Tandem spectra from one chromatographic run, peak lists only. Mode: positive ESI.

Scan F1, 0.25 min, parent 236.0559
188.1269 100
220.2026 90
166.0555 75
113.9878 63
177.0965 55
120.0664 54
178.1047 54
218.0456 52
234.1103 51
192.1259 48
167.0318 47
177.2079 47
99.0232 46
152.0278 46
131.0717 45
219.1964 45
207.1394 44
138.8948 43
202.1731 43
219.2200 42
175.0417 41
193.1426 41
160.0697 40
99.0371 39
195.1118 39
216.1187 39
150.0715 38
174.0990 38
199.0408 38
176.1010 37
178.1495 37
233.2303 37
219.1404 35
234.1675 34
145.1285 33
204.0568 33

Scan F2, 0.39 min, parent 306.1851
219.1332 100
175.0714 89
132.0994 59
147.0763 54
176.0696 51
288.1523 33
171.1152 28
107.0574 26
289.1592 26
158.9056 26
193.0998 26
193.2021 25
273.1287 25
129.0608 25
147.0560 25
188.1077 24
139.0967 23
270.1506 23
220.1361 23
183.1487 22
183.0007 21
258.0654 21
261.0310 21
95.8642 21
237.0199 21
102.0559 21
106.0487 21
133.1095 21
212.1304 21
250.0437 21
108.0811 20
205.0259 20
147.0367 19
131.0557 18
258.1407 18
130.0506 18

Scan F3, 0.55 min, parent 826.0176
734.7687 100
310.0735 89
612.6990 89
110.0701 82
284.0697 77
823.3170 77
393.9522 75
615.5693 75
823.1400 75
731.2073 73
822.0213 73
823.0258 70
168.0701 68
721.1307 68
801.2484 68
426.9128 66
212.8962 64
719.0214 64
528.9086 61
420.7306 55
702.9274 55
553.1346 52
580.8635 36
585.6793 23
476.0729 14
182.8821 11
498.2044 11
790.5812 11

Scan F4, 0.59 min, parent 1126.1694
188.0687 100
205.0972 94
922.0117 37
984.7913 35
769.9519 31
103.9280 28
531.9286 28
650.6521 26
146.0609 26
969.7794 24
600.6602 22
240.0656 21
867.0515 21
821.8153 20
721.3173 19
589.8909 18
970.6038 15
701.9459 10
862.2589 10
538.0137 9
876.1523 6

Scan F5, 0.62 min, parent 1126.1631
205.0948 100
188.0707 55
144.0788 51
402.0353 45
899.3664 44
206.1072 43
507.1638 43
815.7173 43
921.8257 43
165.1009 42
833.8287 42
929.1270 40
146.0610 39
482.2194 37
869.0046 36
923.0065 36
188.1077 35
614.6267 31
921.9996 28
795.7487 27
333.2079 26
405.1898 25
966.6716 20
1036.9305 18
927.2899 17
810.2869 16
506.2544 12
139.8158 6

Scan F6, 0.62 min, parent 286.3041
131.0078 100
151.1173 95
241.1308 92
136.1203 90
146.0658 87
85.9869 85
136.9202 77
156.0859 77
229.1089 73
268.0449 69
220.9238 66
155.1748 65
277.0532 60
249.0282 56
197.0773 55
196.9684 52
226.9572 52
108.0480 50
226.0646 50
264.9877 50
164.0771 48
227.0081 48
182.2315 44
210.9870 44
283.2486 31
232.0037 29
256.9922 19
137.8508 18
96.9957 8

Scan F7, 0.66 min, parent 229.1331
113.9623 100
186.9577 91
145.9264 90
162.1201 86
184.1169 84
114.0855 79
155.0732 79
142.9416 78
146.9571 78
158.9582 76
183.1157 76
193.1246 76
167.0294 74
193.0003 69
90.0909 66
190.9653 64
210.1929 62
218.0551 62
191.1832 59
227.1671 59
131.0101 57
98.0215 55
215.0183 53
189.1737 52
181.1210 45
171.1022 33
173.0497 33
178.2188 17

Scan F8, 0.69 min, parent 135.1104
113.9644 100
117.0722 82
110.9718 78
96.9624 76

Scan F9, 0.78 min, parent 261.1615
132.1032 100
130.0506 63
133.1057 57
244.1179 54
254.1480 46
123.0486 45
212.9485 44
198.1123 40
226.9482 40
227.1221 40
246.0537 38
202.1409 37
177.9478 35
219.1201 35
245.1261 35
181.1183 34
192.1441 34
227.1671 34
160.0263 33
188.0940 33
243.2336 33
166.9908 32
232.0734 30
102.0539 30
206.0815 30
199.1192 29
212.9892 29
223.0497 27
96.8761 26
195.7664 26
172.0379 25
116.1009 24
198.8918 16
245.0963 16
197.8099 15
123.1347 6

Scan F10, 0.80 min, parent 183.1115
141.9592 100
181.0809 55
126.0956 39
115.0355 37
125.9833 37
128.9907 34
139.0286 34
143.9999 34
152.0301 34
149.0974 34
112.9638 33
109.0660 32
123.0972 31
125.0625 31
140.9618 31
143.0749 31
160.9693 31
97.9702 30
136.0669 29
120.9210 26
141.9345 26
167.0963 26
164.0338 24
125.0211 22
156.0735 20
181.1210 19
181.1611 18
123.0420 18
140.8933 18
165.0881 16
75.0572 16

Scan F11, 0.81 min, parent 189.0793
118.0647 100
167.9721 82
170.0106 41
146.0611 40
148.9541 38
179.0646 38
119.0702 37
128.9500 37
142.1812 37
149.9651 37
127.1597 35
128.0589 35
133.9580 35
115.0544 34
136.9551 34
144.0859 33
98.9576 30
103.9483 30
126.0937 30
146.9812 30
143.0750 29
172.9711 29
170.9747 26
171.0137 26
158.1788 4

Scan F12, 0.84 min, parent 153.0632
145.0527 100
111.0242 97
101.0032 93
125.0968 83
112.9914 76
110.9802 71

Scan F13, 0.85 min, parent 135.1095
110.0471 100
121.0896 61
122.0880 47

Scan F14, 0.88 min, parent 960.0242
504.9167 100
628.8234 98
339.2620 77
836.9467 74
915.9926 74
769.4947 69
957.9966 69
773.8232 67
578.0231 66
864.4587 61
782.7784 59
185.1066 57
538.8271 54
722.7460 54
863.1544 52
543.5353 49
869.7914 46
225.1083 38
897.1362 38
825.7175 31
588.7806 26
613.0591 20

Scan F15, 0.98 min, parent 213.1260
195.1183 100
170.9748 97
151.0454 89
125.9865 85
192.9976 58
174.1694 55
152.0106 49
193.1165 49
142.9821 47
114.0898 44
206.8595 44
170.0990 42
172.0355 39
167.0655 36
144.9736 34
146.9910 30
125.9664 23
150.0735 22

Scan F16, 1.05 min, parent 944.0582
644.1000 100
502.1028 92
605.6650 89
774.9741 82
262.1605 74
489.4258 64
342.8190 62
188.0802 61
524.2320 59
338.9647 56
228.0827 52
705.0390 52
480.9657 48
760.8620 48
809.6123 43
823.7961 39
931.1352 36
185.1090 34
639.8745 31
839.4807 21
864.5804 18
345.2737 8

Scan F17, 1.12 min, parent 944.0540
761.8394 100
549.9561 92
944.0490 80
877.5783 52
908.1841 50

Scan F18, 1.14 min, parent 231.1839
229.1203 100
183.1135 81
132.1028 79
113.9598 40
192.0999 39
184.0412 37
193.1108 37
118.0909 34
128.9496 34
195.1432 34
229.0923 34
195.1015 33
117.9395 32
151.0453 30
172.0536 30
209.9332 30
229.1575 30
143.1082 29
108.1245 27
131.0010 27
116.0679 26
229.2169 26
157.9912 25
161.9555 24
173.0967 24
185.1633 24
196.1035 23
207.9627 23
168.0701 23
193.1495 23
100.9012 22
163.9598 22
173.1334 22
114.9523 20
158.1138 20
215.1117 17

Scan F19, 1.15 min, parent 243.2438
183.1014 100
123.0420 77
227.1641 47
132.1011 45
118.9161 44
170.9877 44
229.1179 44
140.9807 37
188.0531 34
158.0938 26

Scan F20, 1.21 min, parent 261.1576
244.1173 100
132.1023 76
228.1339 45
133.1039 43
159.0912 43
221.0498 43
191.0477 43
215.0474 40
220.0785 40
212.1622 39
130.0142 39
119.0528 37
200.2327 36
208.8763 35
101.9353 34
160.0716 34
131.0032 33
128.9861 32
199.1107 32
177.0066 31
174.9843 30
223.0407 30
186.1150 30
259.1885 30
198.1095 29
244.0820 29
245.1196 29
136.9178 28
172.0405 28
244.9872 28
244.9280 26
195.9641 25
259.0944 25
214.9628 25
245.0869 25
227.1580 24

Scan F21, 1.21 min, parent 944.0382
275.1319 100
469.3447 98
774.8914 96
852.4291 87
205.0799 85
941.0663 83
757.8462 79
790.5698 79
562.1149 73
427.0155 67
514.0032 65
185.0550 56
780.1241 52
883.8508 50
634.9660 44
256.1411 31
854.9992 29
737.6465 23
491.7711 10
745.4176 10

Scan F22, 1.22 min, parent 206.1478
118.0669 100
145.9281 89
141.9321 60
170.0650 60
186.9567 52
135.9601 49
170.0132 49
187.0991 47
188.0727 47
116.9645 46
159.0937 46
167.1708 46
169.0906 44
142.0958 43
146.0634 42
182.9736 42
202.0843 41
135.0312 40
162.9650 40
146.9570 39
143.9521 37
144.0787 33
186.8242 24
147.1549 16

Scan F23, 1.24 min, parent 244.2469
183.1022 100
184.1007 52
139.1178 46
195.1293 46
197.0773 38
197.0326 34
143.9952 29
227.0052 29
133.0062 29
242.2756 29
199.0687 27
201.1914 26
189.0971 26
114.0919 25
149.1315 22
193.0887 22
183.0625 19
184.0278 12
168.9019 9
186.9305 6

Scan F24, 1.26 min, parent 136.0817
134.1177 100
113.0527 49
96.0182 48
130.0143 45
115.0057 35
116.1074 35
113.9729 31
116.9602 31
127.0677 29
96.8860 23
91.0321 22

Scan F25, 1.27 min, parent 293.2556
160.1364 100
160.0415 45
142.1267 35
277.1228 35
163.0616 35
183.1028 31
167.0912 28
246.8254 28
221.0510 27
219.1821 26
219.9075 26
140.1055 25
153.0502 25
244.9500 25
137.0227 24
212.8731 23
227.0532 23
133.0314 22
261.1404 22
271.8870 22
251.0927 22
248.0902 21
205.0259 20
205.0544 18
206.0216 14

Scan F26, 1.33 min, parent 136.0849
95.0049 100
120.0473 84
109.0661 83
97.0369 81
114.0269 77
134.0825 66
96.9604 63
113.9623 45
95.0845 16

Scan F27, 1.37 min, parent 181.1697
97.9694 100
165.0933 62
139.9646 60
141.9605 53
164.8965 53
172.0407 53
124.0551 43
100.8992 34
151.8364 28

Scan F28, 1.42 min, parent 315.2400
226.0378 100
106.0341 98
295.2121 96
149.0659 83
242.9854 83
313.1403 83
229.9893 81
313.1967 77
254.0942 65
218.9317 62
226.9512 50
105.1142 35
277.8189 35
281.2683 35

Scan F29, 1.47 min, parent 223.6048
141.9619 100
174.9871 89
190.9378 86
182.9468 84
160.9996 80
181.0836 75
157.0347 73
184.9604 71
208.2241 71
177.0571 68
180.0727 66
136.0716 64
176.9935 62
167.0269 61
186.1369 59
188.1542 59
189.0397 59
200.9686 57
182.9065 50
205.0858 48
126.0468 41
163.9880 25
201.0447 23

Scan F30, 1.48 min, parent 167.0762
149.9672 100
157.0346 69
126.9521 67
111.0410 55
133.0681 51
106.0282 46
123.0773 44
125.9865 44
164.9220 44
139.1390 38
131.0716 30

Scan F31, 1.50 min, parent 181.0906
128.9900 100
100.9831 98
168.9069 98
141.9646 94
163.0411 80
133.0038 78
139.9805 75
116.9558 71
141.9273 69
142.9557 69
159.9708 67
162.9776 67

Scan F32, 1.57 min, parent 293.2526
160.1323 100
139.0400 37
161.1386 22
207.0654 20
203.1296 19
274.0799 19
115.0590 18
235.0508 18
273.0858 18
258.9740 18
223.0407 17
124.9188 17
166.0586 16
248.0556 15
123.0481 14
174.9054 14
217.1655 14
132.0554 14
231.0921 14
133.1232 13
163.0310 12
262.9152 12
206.1015 12
285.3054 11
205.0942 11
206.0415 11
291.0925 10
219.2056 9
197.1387 7
98.0963 7
147.0487 5

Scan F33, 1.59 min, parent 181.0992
123.0486 100
159.0159 79
139.9641 78
139.0802 75
140.0512 71
141.9630 64
148.9759 64
175.0002 64
155.0731 60
144.1504 46
165.9304 32
145.1173 21

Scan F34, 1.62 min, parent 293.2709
139.0387 100
291.0837 98
123.0438 53
142.1219 51
183.1003 40
165.0513 40
160.1354 35
179.8431 34
209.1066 34
215.0330 32
177.0173 32
247.1163 31
291.2557 31
248.1246 31
274.2169 30
134.9734 29
144.9927 29
126.0580 27
166.0929 27
160.0516 27
220.9327 26
120.0821 25
229.9984 25
105.0367 25
124.8921 25
161.1386 25
273.2178 25
207.0655 24
147.0416 24
163.0387 24
273.0835 24
88.9799 23
169.0494 23
255.2661 22
279.0975 22
201.0898 21

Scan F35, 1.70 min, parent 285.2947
225.1141 100
283.1573 82
223.0953 64
163.1530 39
262.2541 37
213.0240 35
283.2644 35
237.0014 34
113.0929 32
218.9817 32
233.0901 32
265.2613 32
283.1146 31
191.0285 31
253.2098 28
283.0878 28
180.9656 27
226.1364 26
275.2640 26
216.0496 25
123.1170 23
187.0066 21
187.1753 20
131.1035 17
112.9934 13
268.9677 13
265.1399 12
283.2284 7
200.9430 4

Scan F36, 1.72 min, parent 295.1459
160.1344 100
293.2425 44
166.0836 43
120.0818 42
278.0933 30
167.0911 27
293.0993 26
135.1168 21
153.1265 21
279.1407 20
131.0739 20
192.0035 19
121.0677 18
177.0941 18
101.0612 18
121.0872 18
218.8817 17
130.0518 17
136.0762 17
177.0041 17
234.9442 17
257.2504 17
239.2292 16
292.1393 16
98.9794 16
103.0548 16
135.9114 16
167.0448 16
109.0995 15
237.1210 15
238.0597 15
235.1303 15
247.1069 15
252.9728 15
161.1358 15
178.9661 15

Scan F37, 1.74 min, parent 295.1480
160.1358 100
293.2446 82
142.1241 68
166.0843 52
120.0832 48
107.0758 32
234.9502 31
202.9424 30
143.0153 27
186.0889 27
151.9958 26
279.1406 26
216.0730 26
224.0554 26
264.7156 26
237.1302 25
167.0268 25
206.0301 24
293.1333 24
94.0973 23
136.0785 23
234.1090 23
235.0509 23
255.8832 22
137.0855 22
161.1354 21
183.0921 21
223.0616 20
139.1061 20
192.0724 20
231.9127 20
195.1738 19
255.2406 18
159.0862 17
264.9585 17
277.1094 17

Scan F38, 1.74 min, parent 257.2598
139.0849 100
219.2193 100
195.1182 96
203.0927 96
219.0186 95
239.1493 91
218.1432 89
181.0888 86
237.0474 80
197.0242 73
229.1811 73
237.2121 66
187.9958 64
171.0137 57
220.2144 57
128.0701 54
211.0390 34
193.1135 14
125.0919 11

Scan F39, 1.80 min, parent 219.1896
217.1038 100
88.9161 44
177.0120 42
111.0452 40
165.0881 39
114.0600 37
110.0701 34
191.0289 32
128.9907 31
201.0080 30
183.0948 30
144.9664 27
176.9379 22
144.0907 14
152.0571 8

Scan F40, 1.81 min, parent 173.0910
130.0302 100
131.0648 94
130.0484 78
128.9862 72
154.9617 72
133.9466 69
152.9763 69
95.0845 66
155.1132 63
167.0192 63
155.0906 58
101.0272 57
156.9773 57
97.9939 54
126.9556 43
171.1179 18
114.0898 15

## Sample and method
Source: Homo sapiens
Acquired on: maXis
Sample: extract: ethanol-water (1:1); method: electrospray ionization (positive), C18 reverse phase, maXis Impact; material: skin swab; clinical group: healthy
Title: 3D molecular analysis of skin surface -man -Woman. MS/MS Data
